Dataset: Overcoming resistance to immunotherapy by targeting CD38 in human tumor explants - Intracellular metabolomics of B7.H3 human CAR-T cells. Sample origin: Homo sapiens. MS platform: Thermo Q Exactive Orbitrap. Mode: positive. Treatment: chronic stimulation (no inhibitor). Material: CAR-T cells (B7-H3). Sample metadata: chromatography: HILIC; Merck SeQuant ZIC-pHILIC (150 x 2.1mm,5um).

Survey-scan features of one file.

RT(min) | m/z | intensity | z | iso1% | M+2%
7.05 | 307.114 | 2.3e5 | - | - | -
7.05 | 325.103 | 2.1e5 | - | - | -
7.05 | 343.114 | 2.0e5 | - | - | -
7.05 | 229.119 | 2.0e5 | - | - | -
7.07 | 238.082 | 6.4e5 | - | - | -
7.07 | 194.093 | 6.0e5 | - | - | -
7.07 | 279.098 | 5.9e5 | - | - | -
7.07 | 328.078 | 5.6e5 | - | - | -
7.07 | 182.093 | 5.1e5 | - | - | -
7.07 | 196.061 | 4.9e5 | - | - | -
7.07 | 313.067 | 3.5e5 | - | - | -
7.07 | 278.114 | 3.4e5 | - | - | -
7.07 | 180.077 | 3.4e5 | - | - | -
7.07 | 296.124 | 3.2e5 | - | - | -
7.07 | 246.061 | 3.2e5 | - | - | -
7.07 | 169.097 | 3.2e5 | - | - | -
7.07 | 186.124 | 3.1e5 | - | - | -
7.07 | 291.061 | 3.0e5 | - | - | -
7.07 | 310.067 | 3.0e5 | - | - | -
7.07 | 158.045 | 2.8e5 | - | - | -
7.07 | 178.098 | 2.7e5 | - | - | -
7.07 | 223.071 | 2.2e5 | - | - | -
7.09 | 296.149 | 6.2e5 | - | - | -
7.09 | 290.135 | 2.7e5 | - | - | -
7.11 | 244.093 | 1.2e6 | - | - | -
7.11 | 206.090 | 4.7e5 | - | - | -
7.11 | 260.124 | 3.8e5 | - | - | -
7.11 | 158.058 | 2.8e5 | - | - | -
7.11 | 236.116 | 2.5e5 | - | - | -
7.11 | 232.108 | 2.3e5 | - | - | -
7.11 | 209.092 | 2.2e5 | - | - | -
7.11 | 242.077 | 2.1e5 | - | - | -
7.13 | 188.103 | 3.6e5 | - | - | -
7.13 | 171.040 | 3.4e5 | - | - | -
7.13 | 179.043 | 3.2e5 | - | - | -
7.13 | 124.095 | 2.7e5 | - | - | -
7.13 | 124.104 | 2.6e5 | - | - | -
7.13 | 195.062 | 2.2e5 | - | - | -
7.13 | 192.113 | 2.1e5 | - | - | -
7.15 | 123.097 | 1.8e6 | - | - | -
7.15 | 72.081 | 1.7e6 | - | - | -
7.15 | 203.067 | 6.9e5 | - | - | -
7.15 | 110.071 | 5.2e5 | - | - | -
7.15 | 165.127 | 3.7e5 | - | - | -
7.15 | 76.088 | 3.6e5 | - | - | -
7.15 | 294.082 | 3.0e5 | - | - | -
7.15 | 332.078 | 2.5e5 | - | - | -
7.17 | 194.085 | 1.3e6 | 1 | 14 | -
7.17 | 325.064 | 1.0e6 | 1 | 14 | -
7.17 | 297.119 | 8.9e5 | - | - | -
7.17 | 120.070 | 8.8e5 | - | - | -
7.17 | 205.082 | 8.4e5 | - | - | -
7.17 | 187.072 | 7.6e5 | - | - | -
7.17 | 282.083 | 5.6e5 | - | - | -
7.17 | 146.075 | 2.8e5 | - | - | -
7.17 | 236.998 | 2.2e5 | - | - | -
7.19 | 158.093 | 1.1e6 | - | - | -
7.19 | 128.071 | 4.0e5 | - | - | -
7.19 | 299.119 | 3.7e5 | - | - | -
7.19 | 212.085 | 2.6e5 | - | - | -
7.19 | 212.087 | 2.3e5 | - | - | -
7.21 | 217.082 | 1.4e6 | - | - | -
7.21 | 358.197 | 4.9e5 | - | - | -
7.21 | 207.063 | 2.5e5 | - | - | -
7.23 | 120.061 | 1.1e6 | - | - | -
7.23 | 260.113 | 7.6e5 | - | - | -
7.23 | 120.030 | 4.7e5 | - | - | -
7.23 | 182.056 | 2.1e5 | - | - | -
7.24 | 113.071 | 9.7e5 | - | - | -
7.24 | 100.076 | 8.3e5 | - | - | -
7.24 | 198.043 | 6.2e5 | - | - | -
7.24 | 221.113 | 5.6e5 | - | - | -
7.24 | 177.066 | 4.2e5 | - | - | -
7.24 | 133.061 | 4.1e5 | - | - | -
7.24 | 156.102 | 3.9e5 | - | - | -
7.24 | 165.114 | 3.5e5 | - | - | -
7.24 | 138.076 | 3.2e5 | - | - | -
7.24 | 220.129 | 2.8e5 | - | - | -
7.24 | 226.082 | 2.8e5 | - | - | -
7.24 | 223.043 | 2.7e5 | - | - | -
7.26 | 85.029 | 1.5e6 | - | - | -
7.26 | 146.165 | 7.4e5 | - | - | -
7.26 | 128.034 | 5.7e5 | - | - | -
7.26 | 161.092 | 4.6e5 | - | - | -
7.26 | 308.124 | 3.0e5 | - | - | -
7.26 | 72.045 | 2.8e5 | - | - | -
7.26 | 291.192 | 2.2e5 | - | - | -
7.26 | 502.277 | 2.0e5 | - | - | -
7.28 | 146.062 | 3.8e5 | - | - | -
7.30 | 90.055 | 1.7e6 | - | - | -
7.30 | 122.120 | 5.9e5 | - | - | -
7.30 | 257.149 | 3.2e5 | - | - | -
7.30 | 294.133 | 3.1e5 | - | - | -
7.32 | 224.039 | 1.0e6 | - | - | -
7.32 | 191.103 | 7.1e5 | - | - | -
7.32 | 122.077 | 4.1e5 | - | - | -
7.32 | 247.110 | 3.2e5 | - | - | -
7.32 | 250.119 | 2.7e5 | - | - | -
7.32 | 128.082 | 2.1e5 | - | - | -
7.32 | 288.119 | 2.0e5 | - | - | -
7.34 | 122.080 | 1.9e6 | - | - | -
7.34 | 122.100 | 4.1e5 | - | - | -
7.34 | 360.216 | 2.9e5 | - | - | -
7.34 | 120.031 | 2.9e5 | - | - | -
7.34 | 120.102 | 2.7e5 | - | - | -
7.36 | 163.111 | 1.1e6 | - | - | -
7.36 | 73.076 | 7.7e5 | - | - | -
7.36 | 117.068 | 5.6e5 | - | - | -
7.36 | 74.072 | 3.4e5 | - | - | -
7.36 | 183.040 | 3.0e5 | - | - | -
7.36 | 269.124 | 2.6e5 | - | - | -
7.36 | 216.196 | 2.6e5 | - | - | -
7.36 | 120.078 | 2.6e5 | - | - | -
7.36 | 156.077 | 2.4e5 | - | - | -
7.38 | 241.155 | 8.7e5 | - | - | -
7.38 | 333.172 | 6.3e5 | - | - | -
7.38 | 157.097 | 5.3e5 | - | - | -
7.38 | 327.158 | 3.4e5 | - | - | -
7.38 | 125.108 | 2.8e5 | - | - | -
7.38 | 208.075 | 2.7e5 | - | - | -
7.40 | 230.085 | 7.1e5 | - | - | -
7.40 | 203.139 | 2.4e5 | - | - | -
7.40 | 116.078 | 2.4e5 | - | - | -
7.40 | 161.056 | 2.1e5 | - | - | -
7.40 | 333.082 | 2.0e5 | - | - | -
7.42 | 122.091 | 9.1e5 | - | - | -
7.42 | 116.076 | 4.0e5 | - | - | -
7.42 | 289.146 | 2.1e5 | - | - | -
7.44 | 145.099 | 7.2e5 | - | - | -
7.46 | 184.061 | 2.0e6 | - | - | -
7.46 | 278.077 | 1.1e6 | 1 | 13 | -
7.46 | 382.134 | 7.6e5 | - | - | -
7.46 | 381.137 | 7.1e5 | - | - | -
7.46 | 378.154 | 3.8e5 | - | - | -
7.46 | 90.091 | 2.6e5 | - | - | -
7.46 | 144.928 | 2.0e5 | - | - | -
7.48 | 384.153 | 1.6e6 | 1 | 13 | -
7.48 | 211.072 | 1.2e6 | 1 | 13 | -
7.48 | 378.140 | 8.1e5 | - | - | -
7.48 | 256.199 | 3.5e5 | - | - | -
7.48 | 136.062 | 3.5e5 | - | - | -
7.48 | 137.082 | 3.1e5 | - | - | -
7.48 | 324.092 | 2.8e5 | - | - | -
7.48 | 253.046 | 2.8e5 | - | - | -
7.48 | 203.220 | 2.7e5 | - | - | -
7.48 | 296.149 | 2.6e5 | - | - | -
7.48 | 126.103 | 2.0e5 | - | - | -
7.51 | 279.059 | 1.9e6 | 1 | 12 | -
7.51 | 202.071 | 1.1e6 | - | - | -
7.51 | 269.074 | 9.3e5 | - | - | -
7.51 | 167.106 | 5.9e5 | - | - | -
7.51 | 112.112 | 4.2e5 | - | - | -
7.53 | 150.103 | 8.3e5 | - | - | -
7.53 | 289.073 | 6.0e5 | - | - | -
7.53 | 172.108 | 5.5e5 | - | - | -
7.53 | 142.134 | 4.9e5 | - | - | -
7.53 | 248.089 | 4.5e5 | - | - | -
7.53 | 113.035 | 4.5e5 | - | - | -
7.53 | 246.061 | 3.5e5 | - | - | -
7.53 | 307.040 | 2.9e5 | - | - | -
7.53 | 107.060 | 2.9e5 | - | - | -
7.53 | 168.113 | 2.8e5 | - | - | -
7.55 | 121.076 | 4.5e5 | - | - | -
7.55 | 189.124 | 3.1e5 | - | - | -
7.55 | 193.061 | 2.4e5 | - | - | -
7.55 | 170.045 | 2.4e5 | - | - | -
7.55 | 334.070 | 2.3e5 | - | - | -
7.55 | 138.103 | 2.2e5 | - | - | -
7.55 | 149.045 | 2.1e5 | - | - | -
7.57 | 148.087 | 1.7e6 | - | - | -
7.57 | 198.076 | 2.5e5 | - | - | -
7.59 | 322.103 | 1.3e6 | 1 | 12 | -
7.59 | 123.079 | 1.3e6 | - | - | -
7.59 | 256.203 | 6.8e5 | - | - | -
7.59 | 119.049 | 5.8e5 | - | - | -
7.59 | 233.135 | 5.2e5 | - | - | -
7.59 | 256.119 | 4.2e5 | - | - | -
7.59 | 287.135 | 3.4e5 | - | - | -
7.59 | 145.087 | 2.6e5 | - | - | -
7.59 | 256.055 | 2.5e5 | - | - | -
7.59 | 256.127 | 2.4e5 | - | - | -
7.59 | 368.053 | 2.2e5 | - | - | -
7.59 | 270.086 | 2.1e5 | - | - | -
7.61 | 173.082 | 1.1e6 | - | - | -
7.61 | 169.061 | 1.1e6 | - | - | -
7.61 | 122.072 | 6.1e5 | - | - | -
7.61 | 147.044 | 5.8e5 | - | - | -
7.61 | 129.092 | 5.7e5 | - | - | -
7.61 | 259.100 | 5.3e5 | - | - | -
7.61 | 261.061 | 4.8e5 | - | - | -
7.61 | 255.980 | 4.2e5 | - | - | -
7.61 | 101.069 | 3.9e5 | - | - | -
7.61 | 301.032 | 3.7e5 | - | - | -
7.61 | 349.039 | 3.6e5 | - | - | -
7.61 | 256.139 | 2.8e5 | - | - | -
7.61 | 126.073 | 2.4e5 | - | - | -
7.61 | 279.071 | 2.2e5 | - | - | -
7.61 | 183.029 | 2.1e5 | - | - | -
7.61 | 154.061 | 2.0e5 | - | - | -
7.63 | 256.115 | 6.3e5 | - | - | -
7.63 | 236.072 | 4.6e5 | - | - | -
7.63 | 153.090 | 4.2e5 | - | - | -
7.63 | 194.113 | 3.9e5 | - | - | -
7.63 | 444.150 | 3.7e5 | - | - | -
7.63 | 155.071 | 2.3e5 | - | - | -
7.65 | 367.050 | 1.5e6 | - | - | -
7.65 | 123.044 | 1.1e6 | - | - | -
7.65 | 168.069 | 1.0e6 | - | - | -
7.65 | 118.065 | 5.6e5 | - | - | -
7.65 | 227.055 | 4.4e5 | - | - | -
7.65 | 209.045 | 2.6e5 | - | - | -
7.65 | 109.076 | 2.1e5 | - | - | -
7.67 | 454.178 | 2.0e6 | 1 | 12 | -
7.67 | 144.096 | 1.1e6 | - | - | -
7.67 | 150.076 | 6.4e5 | - | - | -
7.67 | 344.134 | 6.0e5 | - | - | -
7.67 | 366.140 | 5.9e5 | - | - | -
7.67 | 366.053 | 3.7e5 | - | - | -
7.67 | 340.114 | 2.6e5 | - | - | -
7.67 | 400.244 | 2.4e5 | - | - | -
7.67 | 166.058 | 2.3e5 | - | - | -
7.67 | 113.023 | 2.0e5 | - | - | -
7.69 | 206.090 | 5.6e5 | - | - | -
7.69 | 229.155 | 5.0e5 | - | - | -
7.69 | 301.053 | 3.8e5 | - | - | -
7.69 | 167.101 | 3.7e5 | - | - | -
7.69 | 389.032 | 3.0e5 | - | - | -
7.71 | 170.093 | 2.0e6 | 1 | 6 | -
7.71 | 230.066 | 1.2e6 | - | - | -
7.71 | 153.066 | 6.7e5 | - | - | -
7.71 | 132.066 | 5.7e5 | - | - | -
7.71 | 319.064 | 4.5e5 | - | - | -
7.71 | 197.045 | 4.2e5 | - | - | -
7.71 | 128.071 | 4.1e5 | - | - | -
7.71 | 190.051 | 4.0e5 | - | - | -
7.71 | 186.088 | 2.4e5 | - | - | -
7.71 | 269.100 | 2.3e5 | - | - | -
7.73 | 172.061 | 5.8e5 | - | - | -
7.73 | 203.122 | 4.6e5 | - | - | -
7.73 | 187.144 | 4.2e5 | - | - | -
7.73 | 308.134 | 2.9e5 | - | - | -
7.73 | 430.240 | 2.6e5 | - | - | -
7.73 | 296.124 | 2.6e5 | - | - | -
7.73 | 277.180 | 2.5e5 | - | - | -
7.75 | 326.124 | 2.0e5 | - | - | -
7.79 | 328.124 | 5.7e5 | - | - | -
7.79 | 251.988 | 4.1e5 | - | - | -
7.79 | 319.114 | 2.8e5 | - | - | -
7.79 | 341.098 | 2.6e5 | - | - | -
7.79 | 229.199 | 2.4e5 | - | - | -
7.80 | 137.071 | 1.4e6 | - | - | -
7.80 | 201.051 | 8.1e5 | - | - | -
7.80 | 308.088 | 4.4e5 | - | - | -
7.80 | 240.098 | 2.6e5 | - | - | -
7.80 | 201.040 | 2.5e5 | - | - | -
7.82 | 206.103 | 3.7e5 | - | - | -
7.82 | 294.082 | 3.1e5 | - | - | -
7.84 | 231.061 | 3.7e5 | - | - | -
7.84 | 163.110 | 2.7e5 | - | - | -
7.84 | 145.061 | 2.5e5 | - | - | -
7.86 | 257.027 | 1.1e6 | - | - | -
7.86 | 239.066 | 7.4e5 | - | - | -
7.86 | 153.114 | 5.8e5 | - | - | -
7.86 | 154.057 | 5.7e5 | - | - | -
7.86 | 274.140 | 4.7e5 | - | - | -
7.86 | 235.081 | 3.1e5 | - | - | -
7.86 | 290.269 | 2.6e5 | - | - | -
7.86 | 168.066 | 2.2e5 | - | - | -
7.86 | 302.087 | 2.1e5 | - | - | -
7.88 | 160.133 | 1.4e6 | 1 | 9 | -
7.88 | 377.119 | 2.9e5 | - | - | -
7.90 | 233.113 | 9.6e5 | - | - | -
7.90 | 250.051 | 5.3e5 | - | - | -
7.90 | 385.136 | 2.0e5 | - | - | -
7.92 | 144.102 | 1.8e6 | 1 | 8 | -
7.92 | 261.121 | 4.8e5 | - | - | -
7.92 | 379.121 | 4.8e5 | - | - | -
7.94 | 191.103 | 8.0e5 | - | - | -
7.94 | 162.121 | 3.0e5 | - | - | -
7.94 | 209.060 | 2.7e5 | - | - | -
7.96 | 141.066 | 1.5e6 | 1 | 9 | -
7.96 | 276.108 | 4.2e5 | - | - | -
7.96 | 449.040 | 3.5e5 | - | - | -
7.96 | 222.113 | 2.1e5 | - | - | -
7.98 | 277.089 | 4.3e5 | - | - | -
8.00 | 197.975 | 2.6e5 | - | - | -
8.02 | 194.118 | 9.1e5 | - | - | -
8.02 | 255.109 | 2.8e5 | - | - | -
8.04 | 123.041 | 6.7e5 | - | - | -
8.04 | 273.120 | 5.3e5 | - | - | -
8.04 | 318.130 | 3.7e5 | - | - | -
8.04 | 306.082 | 2.8e5 | - | - | -
8.04 | 390.103 | 2.7e5 | - | - | -
8.04 | 186.040 | 2.6e5 | - | - | -
8.04 | 442.192 | 2.4e5 | - | - | -
8.06 | 173.056 | 2.0e6 | 1 | 6 | -
8.06 | 292.114 | 1.3e6 | 1 | 11 | -
8.06 | 276.119 | 1.0e6 | - | - | -
8.06 | 211.012 | 8.8e5 | - | - | -
8.06 | 277.041 | 3.6e5 | - | - | -
8.06 | 236.064 | 3.2e5 | - | - | -
8.06 | 270.045 | 2.2e5 | - | - | -
8.06 | 190.082 | 2.1e5 | - | - | -
8.08 | 329.062 | 1.3e6 | 1 | 14 | -
8.08 | 230.085 | 8.2e5 | - | - | -
8.08 | 351.044 | 4.5e5 | - | - | -
8.08 | 218.114 | 4.2e5 | - | - | -
8.08 | 285.119 | 3.3e5 | - | - | -
8.08 | 216.098 | 3.3e5 | - | - | -
8.08 | 337.114 | 2.4e5 | - | - | -
8.10 | 170.093 | 1.9e6 | - | - | -
8.10 | 138.066 | 1.8e6 | - | - | -
8.10 | 156.077 | 1.7e6 | - | - | -
8.10 | 194.103 | 1.6e6 | - | - | -
8.10 | 193.109 | 1.6e6 | - | - | -
8.10 | 110.071 | 1.6e6 | - | - | -
8.10 | 152.082 | 1.5e6 | - | - | -
8.10 | 122.071 | 1.5e6 | - | - | -
8.10 | 136.087 | 1.4e6 | - | - | -
8.10 | 163.098 | 1.4e6 | - | - | -
8.10 | 113.071 | 1.3e6 | - | - | -
8.10 | 206.104 | 1.3e6 | - | - | -
8.10 | 126.103 | 1.3e6 | - | - | -
8.10 | 195.088 | 1.3e6 | - | - | -
8.10 | 128.082 | 1.2e6 | - | - | -
8.10 | 117.066 | 1.2e6 | - | - | -
8.10 | 114.066 | 1.1e6 | - | - | -
8.10 | 165.114 | 1.1e6 | - | - | -
8.10 | 207.124 | 1.0e6 | - | - | -
8.10 | 168.113 | 1.0e6 | - | - | -
8.10 | 164.082 | 1.0e6 | - | - | -
8.10 | 222.097 | 9.3e5 | - | - | -
8.10 | 232.119 | 9.0e5 | - | - | -
8.10 | 131.082 | 8.6e5 | - | - | -
8.10 | 192.087 | 8.0e5 | - | - | -
8.10 | 98.071 | 7.8e5 | - | - | -
8.10 | 158.093 | 7.8e5 | - | - | -
8.10 | 125.082 | 7.6e5 | - | - | -
8.10 | 240.108 | 7.3e5 | - | - | -
8.10 | 97.076 | 7.2e5 | - | - | -
8.10 | 263.125 | 7.2e5 | - | - | -
8.10 | 127.087 | 7.2e5 | - | - | -
8.10 | 164.093 | 7.0e5 | - | - | -
8.10 | 194.092 | 6.8e5 | - | - | -
8.10 | 178.098 | 6.2e5 | - | - | -
8.10 | 246.135 | 6.2e5 | - | - | -
8.10 | 99.055 | 6.0e5 | - | - | -
8.10 | 252.109 | 5.9e5 | - | - | -
8.10 | 180.113 | 5.7e5 | - | - | -
8.10 | 200.103 | 5.6e5 | - | - | -
8.10 | 148.087 | 5.5e5 | - | - | -
8.10 | 111.092 | 5.5e5 | - | - | -
8.10 | 245.114 | 5.5e5 | - | - | -
8.10 | 188.093 | 5.5e5 | - | - | -
8.10 | 101.071 | 5.4e5 | - | - | -
8.10 | 180.077 | 5.3e5 | - | - | -
8.10 | 196.108 | 5.2e5 | - | - | -
8.10 | 221.114 | 5.2e5 | - | - | -
8.10 | 123.055 | 5.1e5 | - | - | -
8.10 | 186.088 | 5.0e5 | - | - | -
8.10 | 304.150 | 4.8e5 | - | - | -
8.10 | 237.196 | 4.8e5 | - | - | -
8.10 | 244.119 | 4.7e5 | - | - | -
8.10 | 139.087 | 4.6e5 | - | - | -
8.10 | 229.119 | 4.5e5 | - | - | -
8.10 | 154.061 | 4.3e5 | - | - | -
8.10 | 210.134 | 4.3e5 | - | - | -
8.10 | 109.076 | 4.1e5 | - | - | -
8.10 | 267.120 | 3.8e5 | - | - | -
8.10 | 207.098 | 3.7e5 | - | - | -
8.10 | 314.135 | 3.5e5 | - | - | -
8.10 | 130.061 | 3.4e5 | - | - | -
8.10 | 272.124 | 3.2e5 | - | - | -
8.10 | 169.097 | 3.2e5 | - | - | -
8.10 | 302.135 | 3.1e5 | - | - | -
8.10 | 284.124 | 3.0e5 | - | - | -
8.10 | 260.124 | 3.0e5 | - | - | -
8.10 | 190.098 | 2.9e5 | - | - | -
8.10 | 230.140 | 2.8e5 | - | - | -
8.10 | 254.114 | 2.7e5 | - | - | -
8.10 | 228.124 | 2.5e5 | - | - | -
8.10 | 231.124 | 2.5e5 | - | - | -
8.10 | 273.108 | 2.5e5 | - | - | -
8.10 | 262.143 | 2.4e5 | - | - | -
8.10 | 186.124 | 2.4e5 | - | - | -
8.10 | 214.119 | 2.4e5 | - | - | -
8.10 | 117.102 | 2.3e5 | - | - | -
8.10 | 268.129 | 2.3e5 | - | - | -
8.10 | 270.109 | 2.3e5 | - | - | -
8.11 | 139.018 | 2.5e5 | - | - | -
8.11 | 226.082 | 2.5e5 | - | - | -
8.13 | 178.123 | 4.4e5 | - | - | -
8.13 | 148.097 | 3.5e5 | - | - | -
8.13 | 213.124 | 2.7e5 | - | - | -
8.13 | 212.056 | 2.2e5 | - | - | -
8.15 | 249.108 | 1.3e6 | 1 | 13 | -
8.17 | 321.093 | 5.3e5 | - | - | -
8.17 | 192.077 | 3.0e5 | - | - | -
8.19 | 198.089 | 1.5e6 | - | - | -
8.19 | 245.077 | 1.0e6 | 1 | 12 | -
